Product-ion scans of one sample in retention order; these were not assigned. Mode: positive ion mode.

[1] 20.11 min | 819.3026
81.0071 (50), 83.0760 (25), 97.0591 (32), 111.0510 (16), 121.1230 (21), 123.1410 (40), 137.1461 (19), 147.1021 (13), 161.0720 (15), 183.9940 (45), 189.1480 (12), 235.2441 (40), 245.2620 (100), 263.0580 (35), 281.0870 (32), 310.1710 (15), 637.5430 (38), 743.6511 (11)

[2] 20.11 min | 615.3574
88.9580 (3), 123.0620 (4), 141.0271 (3), 157.0930 (7), 162.9651 (3), 180.9951 (19), 199.0010 (100), 229.1580 (11), 275.1020 (53), 309.2420 (3), 382.8470 (9), 424.7971 (5), 439.3810 (21), 439.7770 (5), 481.2960 (25), 485.3500 (5), 541.2220 (3), 597.6480 (3)

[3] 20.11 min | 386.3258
72.9261 (40), 91.0210 (24), 99.0860 (11), 149.0040 (21), 149.9830 (11), 166.9670 (29), 167.9680 (12), 221.0640 (40), 222.0710 (38), 225.0341 (89), 226.0981 (100), 227.0350 (20), 228.0220 (11), 239.1170 (40), 240.0790 (53), 296.1570 (21), 298.9870 (14), 300.0880 (32)

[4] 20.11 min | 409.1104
56.9710 (34), 71.0361 (24), 80.9860 (19), 85.0510 (39), 97.0331 (16), 109.1001 (18), 111.0960 (16), 123.1470 (25), 135.1331 (17), 151.1431 (19), 165.1450 (15), 191.0481 (16), 202.2150 (16), 228.9450 (100), 253.2111 (16), 270.9680 (98), 349.1010 (17), 353.2720 (94)

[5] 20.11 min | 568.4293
123.1350 (15), 328.4070 (3), 368.3990 (100), 394.3800 (5)

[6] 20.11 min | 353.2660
54.9530 (26), 56.9380 (100), 69.0810 (27), 71.0011 (53), 81.0520 (52), 83.0250 (55), 85.0550 (32), 97.0731 (67), 99.0440 (68), 100.0721 (33), 108.8900 (28), 121.0391 (32), 123.1320 (26), 137.1680 (22), 241.1050 (26), 297.2210 (100), 311.3761 (23), 335.3150 (58)

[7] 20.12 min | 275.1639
56.9290 (10), 81.0340 (7), 83.0490 (7), 95.0360 (16), 105.0611 (34), 107.0281 (9), 109.0640 (11), 123.0571 (18), 135.1650 (15), 137.0781 (8), 147.0460 (7), 149.0730 (11), 180.9680 (18), 197.0000 (20), 199.0621 (100), 201.2010 (7), 233.0440 (14), 257.1930 (16)

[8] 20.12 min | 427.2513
57.0160 (9), 71.0471 (15), 81.0480 (3), 97.1070 (3), 121.1630 (11), 139.1301 (28), 149.1190 (3), 157.1130 (3), 167.0450 (2), 185.1900 (26), 203.1400 (100)

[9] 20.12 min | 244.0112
55.0050 (94), 56.9311 (6), 57.9560 (5), 73.0530 (30), 83.0550 (100), 84.9371 (7), 95.0730 (5), 111.9491 (8), 121.0990 (5), 131.9210 (4), 142.1140 (5), 157.9090 (8), 159.9460 (32), 162.0080 (4), 188.0771 (10), 198.1261 (5), 215.9160 (14), 226.1140 (11)

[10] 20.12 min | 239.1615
56.9451 (25), 59.0530 (12), 69.0100 (11), 72.9630 (44), 81.1170 (14), 89.0330 (21), 90.9850 (47), 95.1050 (23), 97.1020 (11), 104.9920 (26), 109.0520 (9), 119.1561 (10), 123.1240 (11), 132.9240 (9), 163.0590 (10), 183.1511 (11), 193.1010 (13), 221.1070 (100)

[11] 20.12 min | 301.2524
56.9270 (54), 80.9961 (24), 109.0220 (18), 119.0551 (29), 133.1291 (33), 142.9240 (18), 157.1210 (29), 159.1340 (27), 161.1101 (24), 172.9890 (22), 174.9910 (20), 185.1370 (34), 187.1870 (91), 189.1480 (21), 199.1770 (25), 241.0940 (23), 241.8950 (18), 283.2150 (100)

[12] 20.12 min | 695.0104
385.6900 (19), 427.7070 (21), 443.8311 (14), 468.7640 (12), 469.8961 (22), 470.9840 (14), 483.0070 (10), 484.7340 (13), 486.1761 (11), 511.4840 (14), 511.9170 (50), 526.9340 (41), 553.0280 (13), 554.0070 (100), 558.7840 (13), 635.8071 (33), 636.2040 (12), 638.2391 (15)

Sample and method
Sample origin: Homo sapiens
MS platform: Orbitrap Eclipse
Preparation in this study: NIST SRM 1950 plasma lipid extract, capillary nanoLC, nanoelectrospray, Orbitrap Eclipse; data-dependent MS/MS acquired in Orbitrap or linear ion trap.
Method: MS/MS in quadrupole linear ion trap
Material: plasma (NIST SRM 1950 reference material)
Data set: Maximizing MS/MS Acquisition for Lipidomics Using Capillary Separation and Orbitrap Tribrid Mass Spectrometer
